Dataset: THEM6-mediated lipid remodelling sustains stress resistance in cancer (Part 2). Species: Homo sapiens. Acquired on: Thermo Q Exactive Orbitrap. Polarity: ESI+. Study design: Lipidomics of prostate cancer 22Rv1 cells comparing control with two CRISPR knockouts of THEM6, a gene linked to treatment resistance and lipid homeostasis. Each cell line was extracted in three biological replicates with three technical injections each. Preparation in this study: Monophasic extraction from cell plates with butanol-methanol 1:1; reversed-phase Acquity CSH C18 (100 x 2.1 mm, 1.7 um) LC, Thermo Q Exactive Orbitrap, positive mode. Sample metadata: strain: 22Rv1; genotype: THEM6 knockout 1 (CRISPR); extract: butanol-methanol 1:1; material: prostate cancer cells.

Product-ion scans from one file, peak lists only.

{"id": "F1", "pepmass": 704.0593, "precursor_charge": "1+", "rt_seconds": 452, "mz": [86.0964,184.0733,185.0768], "rel_int": [2,100,4]}

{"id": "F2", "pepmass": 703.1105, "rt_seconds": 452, "mz": [86.0964,184.0733], "rel_int": [2,100]}

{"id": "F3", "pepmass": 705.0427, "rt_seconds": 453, "mz": [86.0964,124.9997,184.0733,185.0768,186.0777], "rel_int": [2,1,100,17,2]}

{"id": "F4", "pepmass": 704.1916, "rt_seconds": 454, "mz": [86.0964,184.0733,185.0768], "rel_int": [2,100,6]}

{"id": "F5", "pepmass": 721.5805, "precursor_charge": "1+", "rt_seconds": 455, "mz": [77.0049,102.9596,117.9241,184.0734,472.1110,522.5718,695.8782,721.5763], "rel_int": [1,1,1,100,1,1,2,2]}

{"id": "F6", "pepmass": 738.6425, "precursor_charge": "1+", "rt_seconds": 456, "mz": [86.0963,184.0734], "rel_int": [2,100]}

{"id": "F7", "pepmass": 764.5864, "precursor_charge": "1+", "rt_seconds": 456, "mz": [184.0734,623.4998,706.5363], "rel_int": [100,4,7]}

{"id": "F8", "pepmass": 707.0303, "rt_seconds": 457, "mz": [86.0964,184.0733,185.0767], "rel_int": [2,100,5]}

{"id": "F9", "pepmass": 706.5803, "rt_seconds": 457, "mz": [86.0964,184.0732], "rel_int": [2,100]}

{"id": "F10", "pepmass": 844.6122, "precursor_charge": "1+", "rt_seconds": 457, "mz": [73.0761,93.0327,184.0742,242.7883,263.9896,264.2697], "rel_int": [49,51,55,54,63,100]}

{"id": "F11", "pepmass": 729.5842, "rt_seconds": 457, "mz": [86.0964,87.0997,104.1065,130.8699,146.9817,147.9854,182.1848,184.0733,203.1483,523.4735,524.4730,545.4529,546.4578,669.4469,670.4515], "rel_int": [16,1,1,1,74,5,1,100,1,5,18,6,42,2,29]}

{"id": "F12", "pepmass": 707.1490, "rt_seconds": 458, "mz": [86.0965,184.0734,185.0769], "rel_int": [2,100,6]}

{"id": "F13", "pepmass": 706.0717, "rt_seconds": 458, "mz": [86.0965,184.0734], "rel_int": [2,100]}

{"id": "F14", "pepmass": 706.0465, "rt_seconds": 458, "mz": [86.0964,184.0733], "rel_int": [2,100]}

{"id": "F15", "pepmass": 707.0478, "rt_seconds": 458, "mz": [86.0965,184.0733,185.0769], "rel_int": [2,100,4]}

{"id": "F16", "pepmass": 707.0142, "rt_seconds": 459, "mz": [86.0964,184.0733,185.0768], "rel_int": [2,100,3]}

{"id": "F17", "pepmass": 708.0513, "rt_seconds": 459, "mz": [86.0964,184.0734,185.0769,186.0778], "rel_int": [2,100,17,2]}

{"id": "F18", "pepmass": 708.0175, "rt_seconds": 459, "mz": [86.0964,184.0733,185.0768,186.0776], "rel_int": [2,100,17,2]}

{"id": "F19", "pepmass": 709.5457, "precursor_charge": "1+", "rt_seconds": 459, "mz": [86.0964,184.0734,185.0770,186.0779,187.0814,709.5475], "rel_int": [3,100,39,30,4,4]}

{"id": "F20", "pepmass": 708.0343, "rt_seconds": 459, "mz": [86.0964,184.0734,185.0769,186.0777], "rel_int": [2,100,17,2]}

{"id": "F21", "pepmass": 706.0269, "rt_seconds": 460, "mz": [86.0964,184.0734], "rel_int": [2,100]}

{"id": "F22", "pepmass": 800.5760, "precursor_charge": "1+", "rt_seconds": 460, "mz": [92.0271,104.1068,116.0665,150.8529,184.0733,202.0860,216.1983,436.3628,522.3529,681.8477,800.5756], "rel_int": [2,3,3,3,100,3,3,3,11,3,6]}

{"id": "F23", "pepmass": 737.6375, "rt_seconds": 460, "mz": [86.0966,184.0734,552.5071], "rel_int": [1,100,2]}

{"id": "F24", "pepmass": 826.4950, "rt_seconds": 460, "mz": [86.0964,139.0778,146.9821,170.0121,184.0735,510.4617,523.4662,545.4536,669.4456,718.4299,728.5145], "rel_int": [5,3,20,4,100,4,7,17,16,5,21]}

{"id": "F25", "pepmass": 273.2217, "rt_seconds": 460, "mz": [73.1620,117.3393,130.2608,135.0290,157.7955,256.1170], "rel_int": [98,97,89,95,100,96]}

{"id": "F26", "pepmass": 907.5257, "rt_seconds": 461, "mz": [86.0969,178.1152,182.1894,233.9621,286.9900,315.9920,343.3105,410.3378,891.0476,907.5329], "rel_int": [6,8,7,7,100,7,7,7,7,70]}

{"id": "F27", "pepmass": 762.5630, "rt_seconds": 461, "mz": [57.0702,67.0544,69.0701,71.0857,81.0700,83.0856,85.1012,88.0392,95.0857,97.1013,109.1012,123.1165,135.1171,184.0734,239.2375,265.2531,313.2740,339.2886,352.2833,510.3585,577.5192,578.5211,762.5677], "rel_int": [3,1,3,2,4,4,1,1,6,3,4,2,1,14,3,3,2,3,2,1,100,4,2]}

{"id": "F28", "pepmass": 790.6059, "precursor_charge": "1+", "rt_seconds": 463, "mz": [86.0963,101.8720,172.0755,184.0734,239.9510,240.8338,300.6874,330.2162,331.1350,732.5616,773.4562], "rel_int": [1,1,1,100,1,1,1,1,1,9,2]}

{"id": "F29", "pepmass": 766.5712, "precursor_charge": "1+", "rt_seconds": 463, "mz": [86.0969,184.0734,580.5292,581.5272], "rel_int": [1,100,1,2]}

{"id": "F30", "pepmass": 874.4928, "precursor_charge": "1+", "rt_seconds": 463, "mz": [146.9823,206.0116,254.0934,538.3871,571.4667,588.2353,695.4630,754.5342], "rel_int": [48,8,8,9,44,12,69,100]}

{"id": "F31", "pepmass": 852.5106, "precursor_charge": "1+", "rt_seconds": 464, "mz": [86.0965,146.9820,184.0733,248.2914,335.9434,346.1254,410.2972,423.2544,549.4802,564.2272,571.4651,638.8239,695.4624,754.5410,804.1186], "rel_int": [17,61,41,10,12,11,10,11,15,13,87,13,73,100,12]}

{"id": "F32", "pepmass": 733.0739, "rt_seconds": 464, "mz": [86.0964,184.0733,185.0768], "rel_int": [2,100,6]}

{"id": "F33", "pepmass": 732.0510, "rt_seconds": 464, "mz": [86.0964,184.0733], "rel_int": [2,100]}

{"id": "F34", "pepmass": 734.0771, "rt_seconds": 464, "mz": [86.0965,184.0734,185.0769,186.0777], "rel_int": [2,100,17,2]}

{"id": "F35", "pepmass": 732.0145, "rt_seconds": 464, "mz": [86.0964,184.0732], "rel_int": [2,100]}

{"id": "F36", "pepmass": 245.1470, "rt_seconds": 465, "mz": [69.9546,100.1115,104.9511,166.8280,201.8470,220.9633], "rel_int": [74,71,74,100,82,90]}

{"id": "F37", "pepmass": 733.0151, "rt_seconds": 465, "mz": [86.0964,184.0732,185.0766], "rel_int": [2,100,4]}

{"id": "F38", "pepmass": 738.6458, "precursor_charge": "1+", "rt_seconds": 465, "mz": [71.8771,86.0967,184.0734,185.0771,186.0777,247.8424,391.6808,397.1219,398.9440,428.1116,588.0202,607.9207], "rel_int": [1,2,100,2,2,1,1,1,1,1,2,2]}

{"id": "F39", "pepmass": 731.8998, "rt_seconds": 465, "mz": [86.0965,184.0734], "rel_int": [1,100]}

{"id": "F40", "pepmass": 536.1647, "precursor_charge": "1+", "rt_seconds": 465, "mz": [55.0560,104.8514,149.0454,174.0029,239.0932,281.0511,299.0619,350.9355,359.0292,411.9831,415.0368,503.1084], "rel_int": [4,4,17,5,5,10,100,5,8,6,30,8]}

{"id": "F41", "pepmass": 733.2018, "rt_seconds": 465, "mz": [86.0965,184.0734,185.0769], "rel_int": [2,100,7]}

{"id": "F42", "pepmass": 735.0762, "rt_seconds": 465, "mz": [86.0965,184.0734,185.0770,186.0778], "rel_int": [2,100,28,14]}

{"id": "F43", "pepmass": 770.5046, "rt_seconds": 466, "mz": [86.0962,162.9558,184.0734,711.4396,713.6512], "rel_int": [3,8,100,3,1]}

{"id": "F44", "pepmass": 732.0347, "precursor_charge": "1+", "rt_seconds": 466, "mz": [86.0964,184.0733], "rel_int": [2,100]}

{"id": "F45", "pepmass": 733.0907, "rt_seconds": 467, "mz": [86.0964,184.0734,185.0768], "rel_int": [2,100,5]}

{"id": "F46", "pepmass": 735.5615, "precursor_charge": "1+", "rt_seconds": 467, "mz": [86.0964,184.0734,185.0769,186.0778,187.0811,735.5634], "rel_int": [3,100,36,28,4,4]}

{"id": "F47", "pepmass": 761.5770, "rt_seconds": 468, "mz": [57.0703,67.0545,69.0700,71.0857,81.0700,83.0856,85.1011,88.0394,95.0856,97.1013,109.1012,111.1166,121.1013,123.1167,135.1168,137.1325,184.0734,185.0769,186.0779,219.2113,237.2217,267.2680,311.2574,324.2533,341.3048,577.5194,761.5781], "rel_int": [2,1,2,2,4,3,2,1,4,3,3,2,2,2,1,2,31,11,9,1,5,2,2,3,2,100,1]}

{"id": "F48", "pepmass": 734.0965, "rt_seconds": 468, "mz": [86.0965,184.0734,185.0769,186.0779], "rel_int": [2,100,17,2]}

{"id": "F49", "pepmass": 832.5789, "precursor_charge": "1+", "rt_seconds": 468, "mz": [184.0735,318.9444,380.6655,745.4763], "rel_int": [100,4,5,18]}

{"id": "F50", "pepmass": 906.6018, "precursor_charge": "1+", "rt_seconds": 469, "mz": [95.0853,166.8488,326.9729,516.4722,541.0286,629.5509], "rel_int": [4,4,5,4,5,100]}

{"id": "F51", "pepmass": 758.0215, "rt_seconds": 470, "mz": [86.0964,184.0733], "rel_int": [2,100]}
